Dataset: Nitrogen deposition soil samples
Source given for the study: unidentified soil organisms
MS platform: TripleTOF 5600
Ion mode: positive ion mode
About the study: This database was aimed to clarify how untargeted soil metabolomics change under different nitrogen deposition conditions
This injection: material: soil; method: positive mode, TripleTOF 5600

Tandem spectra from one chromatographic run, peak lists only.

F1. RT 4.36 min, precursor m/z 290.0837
206.0929 999
234.0827 828
204.0795 773
262.0892 751
168.0482 702
178.0722 619
244.0722 604
233.0810 591
189.0726 532
216.0813 455
129.0752 352
191.0778 321
215.0734 227
205.0838 222
121.0249 85
93.0366 75

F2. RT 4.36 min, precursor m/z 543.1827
543.1898 999
483.1585 698
161.0594 524
215.0672 419
193.0861 265
184.0462 172
176.0451 169
191.0647 132
291.0830 108
115.0499 102
79.0540 28

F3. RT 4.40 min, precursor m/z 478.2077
131.0484 999
161.0623 611
163.0732 597
291.1052 531
351.1239 530
179.0692 511
207.0607 305
259.0694 273
199.0709 240
443.1963 238
323.1295 229
263.0992 184
221.0762 168
323.1210 153
308.1005 149
147.0437 137
259.1019 137
137.0564 133
133.0628 131
217.0822 125
159.0773 107
105.0679 87
231.0848 86
111.0799 60
149.0575 35

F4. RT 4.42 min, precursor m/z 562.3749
449.2902 999
545.2589 929
223.1554 660
110.0719 479
503.1638 463
491.3154 457
251.1485 420
332.2062 322
463.2993 317
178.1306 315
86.0979 301
473.2848 256
413.1580 239
397.0569 235
312.2285 208
534.3932 204
527.2104 203
350.2201 165
193.0859 164
163.0756 150
267.1620 144
213.1709 129
109.0631 123
72.0809 113
347.2120 110
138.0611 104
481.2876 65
46.0747 60
404.2563 59
351.0982 55
350.2090 55
323.1935 53
159.1129 37
145.0973 35

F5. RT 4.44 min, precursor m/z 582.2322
385.1240 999
505.1816 633
231.0643 387
167.0691 352
121.0636 270
523.3074 125
279.0905 121
209.0757 105
209.1207 105
564.3124 86
159.0791 69
157.1025 68
155.0890 68
95.0859 53
177.0568 48
107.0502 38

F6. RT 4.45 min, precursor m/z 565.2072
385.1241 999
121.0649 894
231.0614 879
167.0702 628
565.2067 550
428.1312 335
265.0856 320
351.1181 217
505.1913 208
413.1322 188
402.1504 186
349.1253 173
548.3302 163
291.0591 158
487.1400 153
239.0865 143
367.1220 133
355.1112 131
351.0982 130
183.1124 125
157.1034 116
505.2158 104
177.0539 92
95.0480 90
336.1036 85
107.0480 72
107.0831 72
239.1629 72
165.0893 59
147.1161 56
512.3026 52
487.2584 51
103.0534 47
86.0931 43
343.1877 43
341.0794 43

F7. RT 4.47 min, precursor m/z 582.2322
385.1295 999
121.0647 241
231.0657 219
167.0705 216
505.1740 153
505.1921 78
547.2970 45
279.1599 39
107.0502 38
135.0800 36
501.3278 34
381.1268 30
367.1331 30
93.0709 28
565.2245 27
103.0542 25
143.0856 23
189.1203 21
183.0627 21

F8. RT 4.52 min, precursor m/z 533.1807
337.1003 999
137.0610 368
177.0507 334
319.1018 299
305.0771 292
216.0699 185
131.0816 144
145.0249 101
137.0546 98
533.1824 97
290.0538 71
161.0625 53

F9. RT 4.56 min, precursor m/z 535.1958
355.1187 999
137.0606 645
121.0662 367
281.0478 290
337.1002 208
535.1948 207
517.3162 204
231.0616 181
471.3047 104
322.0833 86
475.1931 78
91.0557 63
518.3157 54
205.1212 51
147.0655 43
72.0818 30

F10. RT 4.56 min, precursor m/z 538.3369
281.0549 999
283.0490 987
505.1044 446
282.0590 364
237.1286 250
503.2704 203
417.0196 184
467.2658 156
147.0663 153
503.2992 142
342.0209 134
328.9604 131
538.3322 126
284.0413 122
259.1415 116
73.0470 108
161.1374 92
148.0683 88
521.1494 82
505.1329 81
219.1409 80
207.0306 78
195.0347 76
430.1792 75
149.0626 66
326.9635 65
145.1061 65
137.0956 63
123.0800 60
267.0244 59
229.1585 55
223.0673 54
185.1266 49
46.0697 49
343.0305 33
223.0567 27

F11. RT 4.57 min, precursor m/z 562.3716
562.3633 999
463.2929 141
209.1384 122
435.3005 98
534.3716 87
110.0712 79
449.2715 60
164.1125 48
318.2003 17
213.1544 14
93.0706 9

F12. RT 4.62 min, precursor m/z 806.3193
267.0881 999
209.0804 538
225.0750 452
251.0941 350
519.1957 275
207.0676 246
191.0705 222
277.1087 201
337.1260 111
459.1680 86
193.0889 84
134.0364 70
181.0512 27

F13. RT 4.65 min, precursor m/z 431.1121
389.1035 999
347.0948 837
355.0586 677
329.0864 504
373.0659 426
343.0966 348
147.0430 307
373.0833 221
131.0494 187
121.0275 171
391.0876 162
325.0894 147
289.0842 139
197.0599 138
319.0945 117
313.0953 116
256.9704 105
255.0743 104
371.0785 94
326.0923 89
301.0901 85
284.0834 83
273.1032 81
353.0821 61
121.0360 54
119.0567 53
194.0981 46
135.0777 38
105.0721 34
91.0563 31
300.0714 28
283.1722 27
157.0973 20

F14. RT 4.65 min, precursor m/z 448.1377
431.1143 999
373.0662 880
347.0930 849
329.0772 608
121.0302 413
389.1029 397
333.1118 343
431.0945 223
389.1112 212
225.0507 201
291.1026 183
147.0417 163
343.1080 99
301.0864 93
214.1776 78
355.0475 51
347.1134 50
243.0703 42
239.0637 41

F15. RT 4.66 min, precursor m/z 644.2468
121.0647 999
489.1420 151
461.1562 59
93.0707 53
591.3298 44
443.1303 38

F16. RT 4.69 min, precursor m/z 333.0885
121.0634 999
305.0065 608
277.0228 380
122.0672 331
91.0540 309
320.0458 258
93.0720 220
305.0198 126
248.0278 113
77.0360 95
71.9554 81
95.0868 70
121.1050 53
105.0712 25
78.0476 21

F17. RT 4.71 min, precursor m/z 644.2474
121.0639 999
443.1452 139
489.1566 129
461.1562 121
627.2220 49
489.1346 43
103.0581 36
91.0559 28
93.0728 26
323.0838 21

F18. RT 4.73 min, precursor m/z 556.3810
547.8611 999
326.2375 216
548.3734 175
539.8484 174
491.3186 133
86.0966 125
533.8710 104
133.1059 104
521.3191 103
353.2214 84
185.1574 82
298.1610 78
129.1004 77
284.2022 76
72.0833 64
187.1103 61
340.2335 55
213.1534 44
185.1766 41
483.3194 33
428.2789 31
209.1278 22

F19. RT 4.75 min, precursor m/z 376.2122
346.0633 999
360.0769 534
331.1940 372
161.1325 195
361.0810 194
300.0628 177
112.0488 54

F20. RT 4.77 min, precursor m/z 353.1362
353.1405 999
95.0856 58
163.0765 50
145.0632 48
105.0698 40

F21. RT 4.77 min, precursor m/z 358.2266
358.2310 999
342.2033 398
80.0517 200
93.0727 33
165.0739 33
149.0609 32
91.0569 25
46.0685 23
94.0715 17
343.1851 16
315.1818 15
217.1926 13

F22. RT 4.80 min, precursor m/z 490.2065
321.1066 999
353.1419 859
261.0914 670
167.0710 477
191.0696 435
381.1379 335
199.0745 323
454.3139 244
233.0870 218
353.1314 215
338.1108 210
289.0771 146
121.0630 126
107.0501 118
161.0554 109
413.1675 87
173.0650 75
293.1164 73
289.0905 73
147.0492 69
93.0713 55
83.0877 26

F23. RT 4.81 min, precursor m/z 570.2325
121.0650 999
443.1532 367
351.1115 157
103.0524 128
147.0458 85
93.0740 54
161.0572 53
91.0521 27

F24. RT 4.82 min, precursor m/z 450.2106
281.0795 999
313.1094 349
331.1192 137
161.0609 101
189.0526 78
105.0654 77
390.1549 74
93.0754 68
162.0670 60
203.1486 54
165.0674 48
253.0961 45
139.0760 44
432.2969 39
95.0480 37
151.0401 35
135.1128 33
70.0689 31
253.0748 30
225.0843 28
46.0714 26
153.0544 23
147.0458 23
137.0579 22

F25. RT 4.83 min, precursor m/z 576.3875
576.3859 999
213.1612 256
463.3192 233
223.1567 177
364.2365 168
477.3276 158
251.1554 147
185.1708 105
234.1251 95
110.0705 87
463.2883 67
178.1326 55
435.3063 43
346.2229 38
279.1328 35
277.1917 34
473.2737 22
86.0956 19

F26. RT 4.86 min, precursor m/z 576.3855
576.3806 999
463.3065 314
110.0704 263
251.1532 189
332.2124 97
548.3961 93
505.3058 89
364.2271 76
86.0967 74
246.2424 62
435.3033 55
137.0637 47
223.1510 30

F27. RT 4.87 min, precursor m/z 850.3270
467.1741 999
303.1220 590
467.1551 430
121.0625 429
850.3245 129
815.3330 126
832.5698 85
383.1006 58
251.0901 47
557.1895 35

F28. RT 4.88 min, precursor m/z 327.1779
327.1745 999
98.9837 325
153.0683 179
215.0257 133
152.0610 89
174.9952 48
77.0382 32
267.1617 30

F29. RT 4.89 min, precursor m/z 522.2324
209.0797 999
251.0883 941
223.0920 785
181.0881 533
244.1865 516
193.0857 458
161.0616 335
149.0306 322
209.1021 191
191.0675 182
185.1294 90
149.0556 81
60.0863 51

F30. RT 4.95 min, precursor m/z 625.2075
121.0657 999
489.1611 418
625.2112 210
579.2686 152
209.1327 122
193.0460 88
351.0948 59
145.0639 51
469.1131 45
469.1314 45
107.0537 22
